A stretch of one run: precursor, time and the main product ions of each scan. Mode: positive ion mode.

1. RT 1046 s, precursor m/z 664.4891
55.0550, 103; 57.0706, 829; 67.0548, 339; 69.0704, 347; 71.0861, 782; 73.0290, 121; 81.0703, 667; 83.0860, 354; 85.1016, 498; 95.0858, 999; 97.1014, 270; 109.1013, 430; 111.1169, 107; 123.1169, 228; 137.1322, 103; 211.2049, 106; 254.2469, 129; 383.1396, 286; 439.2018, 684; 440.2053, 240; 495.2643, 653; 496.2683, 270

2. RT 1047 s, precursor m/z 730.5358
55.0550, 221; 57.0706, 203; 67.0549, 410; 69.0705, 635; 71.0862, 152; 79.0546, 111; 81.0703, 668; 83.0860, 588; 85.1017, 106; 86.0969, 114; 93.0703, 214; 95.0859, 873; 97.1015, 426; 107.0857, 174; 109.1014, 442; 111.1169, 126; 121.1012, 351; 123.1168, 130; 135.1167, 308; 149.1322, 163; 184.0730, 999; 294.2781, 96

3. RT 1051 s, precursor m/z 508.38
124.9997, 271; 184.0729, 999; 508.3740, 210

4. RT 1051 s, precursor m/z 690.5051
55.0550, 164; 57.0706, 669; 67.0548, 461; 69.0705, 587; 71.0861, 741; 81.0703, 747; 83.0860, 618; 85.1016, 497; 93.0703, 181; 95.0859, 999; 97.1015, 457; 107.0855, 130; 109.1013, 516; 111.1170, 141; 121.1012, 342; 123.1168, 273; 135.1166, 287; 137.1322, 142; 149.1320, 105; 237.2206, 102; 280.2628, 148; 549.4852, 160

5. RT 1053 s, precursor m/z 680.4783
57.0706, 57; 383.1396, 125; 439.2018, 527; 440.2054, 143; 495.2643, 999; 496.2675, 341; 551.3270, 110; 552.3307, 53

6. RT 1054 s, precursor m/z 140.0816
58.0294, 58; 59.0611, 43; 97.0763, 54; 98.0715, 211; 98.9844, 138; 99.0555, 104; 99.0919, 54; 100.0759, 999; 122.0713, 105; 138.1021, 152; 140.0813, 210

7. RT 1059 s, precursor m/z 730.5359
55.0550, 239; 57.0706, 241; 67.0549, 463; 69.0705, 658; 71.0862, 197; 79.0546, 121; 81.0704, 718; 83.0860, 654; 85.1017, 142; 86.0969, 122; 93.0703, 238; 95.0859, 999; 97.1015, 475; 107.0857, 192; 109.1013, 474; 111.1169, 171; 121.1012, 449; 123.1169, 163; 135.1167, 373; 149.1323, 162; 184.0730, 973; 294.2787, 99

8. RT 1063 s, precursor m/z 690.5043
55.0550, 189; 57.0706, 729; 67.0548, 434; 69.0705, 577; 71.0861, 709; 79.0546, 101; 81.0703, 825; 83.0860, 666; 85.1017, 495; 93.0703, 192; 95.0859, 999; 97.1015, 483; 107.0857, 133; 109.1013, 530; 111.1169, 189; 121.1013, 361; 123.1168, 302; 135.1167, 274; 137.1324, 158; 149.1322, 111; 280.2621, 143; 549.4855, 136

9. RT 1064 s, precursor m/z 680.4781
57.0706, 62; 383.1392, 126; 439.2020, 519; 440.2053, 153; 495.2645, 999; 496.2676, 318; 551.3272, 123; 552.3303, 50

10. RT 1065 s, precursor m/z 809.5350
81.0704, 45; 86.0969, 51; 146.9815, 101; 184.0730, 46; 231.1354, 44; 251.1247, 95; 269.1352, 276; 277.1039, 237; 295.1149, 57; 297.1294, 43; 327.1404, 999; 328.1438, 145; 345.1509, 482; 346.1550, 65; 355.1355, 109; 373.1456, 121; 477.2812, 56; 487.3744, 524; 488.3777, 190; 733.5208, 65; 791.5269, 91; 792.5255, 47

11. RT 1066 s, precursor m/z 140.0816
56.0502, 58; 58.0295, 68; 58.0659, 41; 59.0611, 55; 95.0608, 46; 97.0763, 76; 98.0716, 300; 98.9845, 120; 99.0556, 134; 99.0919, 58; 100.0759, 999; 122.0712, 141; 138.1022, 175; 140.0814, 259

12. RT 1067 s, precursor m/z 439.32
95.0859, 49; 98.9844, 999; 106.0500, 267; 127.0154, 653; 132.0478, 50; 155.0101, 62; 180.9796, 52; 198.9902, 97; 266.2469, 56; 383.3076, 363; 384.3094, 87; 421.3591, 189; 422.3622, 79; 437.3916, 57

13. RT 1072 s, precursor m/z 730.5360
55.0550, 231; 57.0706, 238; 67.0549, 507; 69.0705, 760; 71.0862, 196; 79.0547, 117; 81.0703, 799; 83.0860, 671; 85.1016, 142; 86.0968, 95; 93.0703, 230; 95.0859, 999; 97.1015, 496; 107.0857, 233; 109.1014, 476; 111.1169, 149; 121.1012, 463; 123.1168, 184; 135.1167, 382; 149.1322, 188; 184.0730, 725; 589.5184, 102

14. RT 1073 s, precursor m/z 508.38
124.9997, 291; 184.0729, 999; 355.0773, 56; 467.2039, 82; 508.3732, 228

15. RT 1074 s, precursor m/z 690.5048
55.0550, 180; 57.0706, 752; 67.0548, 426; 69.0705, 628; 71.0861, 755; 79.0547, 108; 81.0703, 817; 83.0860, 649; 85.1016, 471; 93.0703, 130; 95.0859, 999; 97.1014, 422; 107.0858, 156; 109.1013, 475; 111.1169, 186; 121.1012, 380; 123.1169, 278; 135.1166, 282; 137.1322, 139; 149.1322, 129; 280.2627, 158; 549.4884, 150

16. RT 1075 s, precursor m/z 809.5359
146.9811, 45; 201.0878, 43; 231.1349, 47; 251.1248, 110; 269.1350, 269; 277.1038, 260; 295.1143, 53; 327.1403, 999; 328.1438, 147; 345.1508, 467; 346.1541, 58; 355.1344, 105; 373.1459, 122; 477.2809, 43; 487.3742, 579; 488.3777, 203; 535.2884, 42; 733.5195, 58; 791.5247, 106

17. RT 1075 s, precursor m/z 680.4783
57.0706, 64; 383.1391, 132; 439.2019, 517; 440.2049, 147; 495.2643, 999; 496.2676, 330; 551.3271, 117; 552.3306, 46

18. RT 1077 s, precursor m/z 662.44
383.1393, 61; 439.2019, 335; 495.2646, 999; 496.2678, 94; 521.4171, 186; 522.4202, 68; 523.4715, 93; 551.3275, 215

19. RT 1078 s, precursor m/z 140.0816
56.0503, 56; 58.0294, 72; 59.0611, 63; 95.0607, 51; 97.0764, 79; 98.0716, 307; 98.9845, 87; 99.0557, 157; 99.0920, 63; 100.0760, 999; 122.0713, 143; 138.1022, 190; 140.0814, 272

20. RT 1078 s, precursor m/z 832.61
172.0964, 300; 177.1270, 460; 178.1305, 64; 182.0573, 328; 233.2261, 41; 239.2361, 131; 240.0986, 44; 255.1219, 45; 270.0730, 49; 311.2935, 355; 312.2966, 66; 563.5022, 999; 564.5057, 420; 565.5103, 43; 591.5336, 197; 592.5356, 174; 593.5416, 43

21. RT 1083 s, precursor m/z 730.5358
55.0550, 254; 57.0706, 247; 67.0549, 533; 69.0705, 663; 71.0862, 214; 79.0547, 116; 81.0704, 767; 83.0860, 711; 85.1016, 157; 93.0703, 242; 95.0859, 999; 97.1015, 472; 107.0857, 215; 109.1013, 455; 111.1171, 150; 121.1012, 410; 123.1168, 161; 135.1166, 360; 149.1323, 191; 184.0730, 631; 294.2787, 112; 589.5200, 101

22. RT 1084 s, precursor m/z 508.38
124.9997, 270; 184.0729, 999; 198.9637, 46; 311.0889, 51; 355.0786, 100; 467.2036, 167; 468.2072, 41; 508.3742, 217

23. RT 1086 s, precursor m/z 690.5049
55.0550, 188; 57.0706, 699; 67.0549, 448; 69.0705, 596; 71.0862, 738; 81.0704, 796; 83.0860, 611; 85.1016, 448; 93.0703, 183; 95.0859, 999; 97.1015, 420; 107.0858, 128; 109.1013, 518; 111.1169, 174; 121.1012, 383; 123.1169, 321; 135.1168, 285; 137.1323, 140; 149.1322, 114; 237.2208, 101; 280.2628, 148; 549.4865, 146

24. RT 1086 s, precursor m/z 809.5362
231.1348, 44; 251.1242, 88; 269.1352, 244; 277.1039, 253; 295.1150, 58; 327.1404, 999; 328.1436, 148; 345.1510, 376; 346.1548, 67; 355.1354, 110; 373.1454, 105; 487.3744, 519; 488.3779, 166; 535.2855, 42; 715.5094, 41; 733.5213, 43; 791.5282, 94; 792.5260, 48

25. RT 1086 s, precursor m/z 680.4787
57.0706, 72; 383.1398, 129; 439.2020, 529; 440.2055, 145; 495.2645, 999; 496.2678, 341; 551.3276, 118; 552.3304, 51

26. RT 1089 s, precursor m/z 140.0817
56.0502, 89; 58.0295, 145; 58.0659, 43; 59.0611, 75; 70.0657, 46; 81.0453, 41; 82.0656, 40; 83.0608, 45; 85.0401, 41; 95.0608, 76; 97.0764, 113; 98.0479, 54; 98.0716, 443; 98.9845, 67; 99.0556, 224; 99.0920, 81; 100.0760, 999; 121.0762, 45; 122.0713, 211; 138.0660, 41; 138.1023, 232; 140.0815, 380

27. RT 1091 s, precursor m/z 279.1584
57.0706, 168; 149.0230, 999; 150.0263, 104

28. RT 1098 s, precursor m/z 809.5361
251.1251, 96; 269.1353, 202; 277.1039, 269; 295.1133, 45; 327.1404, 999; 328.1440, 132; 345.1510, 381; 346.1542, 67; 355.1351, 117; 373.1462, 108; 487.3746, 550; 488.3776, 168; 715.5064, 42; 733.5211, 45; 791.5239, 104; 792.5300, 50

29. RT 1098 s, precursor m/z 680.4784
57.0707, 58; 383.1395, 132; 439.2023, 556; 440.2058, 145; 495.2648, 999; 496.2684, 339; 551.3275, 105; 552.3316, 51

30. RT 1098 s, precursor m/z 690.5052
55.0550, 169; 57.0706, 660; 67.0548, 422; 69.0705, 552; 71.0862, 707; 81.0704, 771; 83.0860, 605; 85.1016, 449; 93.0702, 145; 95.0859, 999; 97.1015, 420; 107.0857, 130; 109.1014, 488; 111.1169, 162; 121.1012, 302; 123.1167, 259; 135.1167, 249; 137.1323, 134; 149.1323, 102; 280.2624, 149; 313.2727, 76; 549.4843, 133

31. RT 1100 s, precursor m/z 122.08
81.0452, 53; 82.0530, 999; 83.0608, 42

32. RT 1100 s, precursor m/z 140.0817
56.0502, 115; 58.0294, 239; 58.0658, 75; 59.0611, 91; 70.0657, 70; 81.0452, 62; 82.0656, 55; 83.0608, 56; 85.0401, 55; 95.0607, 115; 97.0763, 171; 98.0478, 75; 98.0716, 596; 98.9843, 62; 99.0556, 324; 99.0919, 96; 100.0760, 999; 121.0759, 61; 122.0713, 303; 123.0915, 55; 138.1022, 323; 140.0815, 473

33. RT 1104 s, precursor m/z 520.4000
155.0100, 56; 177.0544, 46; 344.2937, 47; 348.3616, 999; 349.3651, 287; 362.3042, 91; 366.3722, 435; 367.3759, 123; 390.2974, 279; 391.3014, 74; 428.3511, 47; 436.3413, 622; 437.3449, 187; 446.3634, 244; 447.3674, 84; 474.3949, 54; 502.3709, 79; 503.3719, 47

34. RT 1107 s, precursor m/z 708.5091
57.0707, 62; 73.0290, 65; 184.0729, 54; 383.1391, 130; 439.2021, 494; 440.2055, 174; 472.3981, 53; 495.2645, 999; 496.2677, 400; 497.2712, 52; 551.3269, 143; 552.3317, 59

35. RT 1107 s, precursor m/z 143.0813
59.0611, 185; 60.0451, 90; 84.0448, 90; 85.0401, 226; 100.0760, 157; 100.0867, 49; 101.0712, 999; 102.0745, 46; 121.9661, 110; 143.0813, 70

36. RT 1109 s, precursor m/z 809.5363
201.0882, 43; 251.1250, 88; 269.1349, 237; 277.1039, 258; 295.1140, 55; 327.1404, 999; 328.1437, 128; 345.1509, 402; 346.1550, 45; 355.1351, 111; 373.1465, 106; 477.2831, 49; 487.3743, 552; 488.3786, 152; 733.5225, 50; 791.5270, 92

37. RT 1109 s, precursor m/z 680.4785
57.0706, 59; 383.1395, 136; 439.2018, 543; 440.2052, 147; 495.2643, 999; 496.2676, 340; 551.3270, 118; 552.3318, 48

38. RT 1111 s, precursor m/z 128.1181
58.0659, 82; 59.0610, 420; 60.0450, 132; 68.0501, 127; 70.0657, 650; 82.0656, 51; 83.0608, 138; 84.0560, 49; 84.0812, 122; 85.0401, 319; 85.0764, 607; 86.0605, 88; 86.0968, 65; 87.0557, 398; 87.0921, 71; 88.0761, 68; 109.0762, 131; 111.0918, 999; 112.0948, 61; 126.0662, 235; 126.1024, 280; 128.1181, 205

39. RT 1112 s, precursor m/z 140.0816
56.0502, 189; 58.0295, 313; 58.0659, 79; 59.0611, 116; 70.0658, 109; 82.0655, 87; 83.0609, 89; 95.0608, 161; 97.0764, 256; 98.0479, 109; 98.0716, 835; 98.0967, 63; 98.9846, 71; 99.0556, 435; 99.0920, 140; 100.0760, 999; 121.0761, 77; 122.0714, 367; 123.0916, 82; 138.0659, 63; 138.1023, 351; 140.0816, 625

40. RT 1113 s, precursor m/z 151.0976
67.0297, 305; 68.0501, 290; 69.0454, 222; 70.0657, 120; 83.0608, 200; 89.0601, 393; 95.0608, 115; 97.0098, 99; 107.0607, 98; 108.0686, 103; 109.0763, 480; 110.0715, 993; 110.0835, 144; 111.0557, 96; 111.0795, 615; 111.0914, 180; 112.0877, 171; 122.0714, 184; 124.0869, 321; 134.0710, 189; 149.0816, 357; 151.0975, 999

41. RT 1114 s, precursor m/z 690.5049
55.0550, 188; 57.0706, 678; 67.0549, 478; 69.0705, 598; 71.0862, 699; 81.0704, 839; 83.0860, 621; 85.1017, 458; 93.0703, 175; 95.0859, 999; 97.1015, 428; 107.0857, 155; 109.1014, 520; 111.1170, 182; 121.1012, 352; 123.1168, 291; 135.1168, 262; 137.1324, 138; 149.1322, 107; 237.2207, 109; 280.2628, 145; 549.4868, 124

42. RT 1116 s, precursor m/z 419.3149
57.0706, 391; 71.0862, 898; 72.0895, 44; 85.1017, 468; 109.0650, 42; 149.0232, 999; 150.0265, 91

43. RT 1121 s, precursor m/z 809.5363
231.1353, 46; 251.1248, 74; 269.1354, 276; 277.1038, 224; 295.1143, 66; 327.1404, 999; 328.1435, 123; 345.1510, 508; 346.1545, 55; 355.1348, 114; 373.1457, 119; 477.2812, 45; 487.3745, 573; 488.3770, 173; 535.2849, 52; 733.5163, 58; 791.5268, 100; 792.5259, 46

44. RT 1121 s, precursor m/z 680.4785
57.0706, 53; 383.1397, 123; 439.2021, 554; 440.2054, 137; 495.2646, 999; 496.2677, 326; 551.3268, 126; 552.3306, 43

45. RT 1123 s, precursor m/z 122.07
82.0530, 999; 83.0608, 44; 104.0708, 64; 122.0712, 159

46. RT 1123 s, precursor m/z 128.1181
58.0659, 85; 59.0611, 511; 60.0450, 181; 68.0501, 132; 70.0657, 594; 82.0655, 55; 83.0608, 173; 84.0559, 64; 84.0811, 170; 85.0401, 441; 85.0764, 559; 86.0605, 114; 86.0969, 58; 87.0557, 531; 87.0920, 60; 88.0762, 90; 109.0761, 145; 111.0918, 999; 112.0951, 67; 126.0662, 308; 126.1024, 295; 128.1180, 209

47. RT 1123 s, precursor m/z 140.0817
56.0502, 211; 57.0454, 74; 58.0295, 333; 58.0658, 105; 59.0611, 148; 70.0657, 85; 81.0452, 85; 82.0657, 91; 83.0607, 90; 95.0608, 189; 97.0764, 275; 98.0477, 124; 98.0716, 897; 99.0556, 436; 99.0920, 131; 100.0760, 999; 111.0921, 73; 121.0760, 92; 122.0713, 397; 123.0918, 88; 138.1023, 420; 140.0816, 755

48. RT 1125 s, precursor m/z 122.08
81.0452, 55; 82.0530, 999; 104.0708, 43; 122.0810, 43

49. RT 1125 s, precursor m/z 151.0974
67.0297, 400; 68.0501, 274; 69.0453, 202; 70.0658, 117; 83.0608, 160; 87.0044, 163; 88.0047, 155; 89.0601, 454; 95.0606, 109; 97.0098, 139; 108.0684, 167; 109.0762, 475; 110.0715, 870; 110.0835, 128; 111.0794, 619; 111.0914, 156; 112.0874, 151; 122.0714, 176; 124.0868, 354; 134.0709, 155; 149.0816, 370; 151.0974, 999

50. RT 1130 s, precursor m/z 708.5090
57.0707, 59; 73.0290, 44; 383.1395, 123; 439.2022, 503; 440.2057, 161; 495.2647, 999; 496.2679, 379; 497.2717, 44; 551.3274, 142; 552.3308, 64

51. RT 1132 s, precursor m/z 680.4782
57.0706, 61; 383.1396, 126; 439.2020, 535; 440.2052, 148; 495.2644, 999; 496.2678, 336; 551.3272, 119; 552.3300, 46

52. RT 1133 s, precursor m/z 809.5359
81.0704, 46; 95.0859, 54; 146.9813, 78; 231.1347, 48; 251.1246, 84; 269.1351, 298; 277.1037, 235; 295.1147, 72; 327.1404, 999; 328.1436, 130; 345.1511, 471; 346.1541, 76; 355.1351, 104; 373.1454, 118; 477.2798, 46; 487.3743, 562; 488.3778, 174; 733.5184, 78; 791.5241, 88; 792.5266, 55

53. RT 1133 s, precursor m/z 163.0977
54.0346, 344; 60.0451, 328; 81.0452, 619; 82.0530, 962; 83.0244, 132; 83.0608, 349; 95.0607, 126; 105.0701, 798; 107.0607, 115; 120.0559, 116; 120.0808, 909; 121.0639, 128; 121.0758, 90; 121.0841, 82; 122.0713, 729; 123.0792, 838; 124.0506, 85; 124.0872, 513; 136.0865, 150; 148.0865, 297; 161.0817, 67; 163.0974, 999

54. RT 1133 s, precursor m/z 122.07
81.0452, 50; 82.0530, 999; 104.0708, 43; 122.0713, 168

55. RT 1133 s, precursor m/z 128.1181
58.0659, 108; 59.0611, 575; 60.0451, 163; 68.0501, 138; 70.0657, 649; 83.0608, 155; 84.0450, 56; 84.0561, 63; 84.0813, 185; 85.0401, 536; 85.0765, 651; 86.0605, 136; 86.0969, 82; 87.0557, 627; 87.0921, 94; 88.0762, 116; 109.0762, 150; 111.0918, 999; 112.0950, 73; 126.0662, 369; 126.1024, 298; 128.1180, 187

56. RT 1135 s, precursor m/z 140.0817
56.0502, 180; 57.0454, 59; 58.0295, 452; 58.0658, 89; 59.0611, 138; 70.0658, 90; 72.0450, 63; 81.0454, 67; 82.0655, 91; 83.0609, 100; 95.0607, 198; 97.0763, 254; 98.0478, 202; 98.0716, 982; 99.0556, 514; 99.0919, 117; 100.0760, 999; 121.0760, 65; 122.0713, 465; 123.0917, 79; 138.1023, 413; 140.0816, 818

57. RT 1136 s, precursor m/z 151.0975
67.0297, 380; 68.0501, 288; 69.0454, 235; 70.0657, 114; 83.0608, 197; 87.0045, 149; 88.0046, 114; 89.0601, 369; 95.0608, 122; 97.0098, 140; 108.0685, 139; 109.0763, 473; 110.0715, 999; 110.0832, 130; 111.0794, 694; 111.0913, 184; 112.0877, 152; 122.0712, 194; 124.0870, 285; 134.0710, 170; 149.0817, 388; 151.0977, 986

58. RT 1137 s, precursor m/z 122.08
81.0452, 45; 82.0530, 999

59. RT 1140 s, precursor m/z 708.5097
57.0707, 59; 383.1394, 126; 439.2022, 504; 440.2057, 171; 495.2646, 999; 496.2680, 390; 497.2710, 47; 551.3271, 137; 552.3304, 61

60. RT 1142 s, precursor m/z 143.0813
59.0611, 264; 60.0451, 98; 84.0448, 81; 85.0401, 241; 100.0508, 48; 100.0761, 132; 100.0869, 53; 101.0712, 999; 121.9662, 165; 143.0814, 76

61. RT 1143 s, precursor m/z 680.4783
57.0706, 59; 383.1398, 139; 439.2023, 518; 440.2055, 152; 495.2647, 999; 496.2681, 347; 551.3275, 114; 552.3306, 43

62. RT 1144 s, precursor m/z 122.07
81.0453, 43; 82.0530, 999; 122.0714, 155

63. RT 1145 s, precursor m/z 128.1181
58.0659, 70; 59.0611, 437; 60.0451, 148; 68.0501, 135; 70.0658, 595; 83.0608, 129; 84.0449, 42; 84.0561, 55; 84.0812, 141; 85.0401, 391; 85.0765, 598; 86.0605, 99; 86.0968, 63; 87.0557, 359; 87.0922, 67; 88.0761, 57; 109.0763, 131; 111.0919, 999; 112.0948, 68; 126.0663, 216; 126.1024, 256; 128.1180, 183

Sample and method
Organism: Nostoc punctiforme
Acquired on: Q Exactive
Preparation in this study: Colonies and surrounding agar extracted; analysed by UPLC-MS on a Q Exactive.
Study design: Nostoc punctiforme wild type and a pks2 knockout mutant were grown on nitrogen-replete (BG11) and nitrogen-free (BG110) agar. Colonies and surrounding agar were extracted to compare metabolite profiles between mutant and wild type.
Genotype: wild type
Strain: ATCC 29133 (PCC 73102)
Extract: colony and surrounding agar
Medium: BG110 agar (no nitrogen)
Data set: Nostoc punctiforme ATCC 29133
